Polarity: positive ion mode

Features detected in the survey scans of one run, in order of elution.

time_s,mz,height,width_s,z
466,154.993,2.5e1,3,-
466,172.001,1.5e1,6,-
466,159.972,1.4e1,4,-
467,113.968,5.6e1,16,-
467,141.963,4.0e1,9,-
467,169.984,2.1e1,20,-
468,159.967,1.5e1,14,-
470,158.008,2.4e1,13,-
471,110.018,2.5e1,9,-
471,130.014,1.6e1,5,-
472,111.984,2.1e1,5,-
472,186.961,4.9e1,12,-
472,115.967,2.5e1,8,-
473,112.960,1.6e1,12,-
473,145.936,1.3e1,6,-
474,182.986,1.4e1,5,-
475,141.967,4.0e1,4,-
475,679.275,2.8e1,7,-
475,139.994,1.8e1,7,-
476,680.275,2.6e1,7,-
476,617.230,1.6e1,5,-
476,258.233,1.4e1,6,-
476,602.363,4.1e1,6,1
476,682.282,2.6e1,7,1
476,637.239,1.6e1,3,-
477,283.244,4.4e1,3,1
477,607.319,3.6e1,6,-
477,636.246,2.9e1,4,-
477,302.264,2.7e1,4,-
477,273.232,1.5e1,5,-
477,505.288,3.4e1,4,-
477,583.317,1.3e1,6,-
478,257.235,6.3e1,6,-
479,485.294,2.0e1,4,-
479,547.303,2.9e1,6,-
479,636.239,2.8e1,3,1
481,186.963,5.4e1,8,-
481,115.971,1.9e1,9,-
481,112.962,1.4e1,4,-
481,128.955,6.1e1,55,-
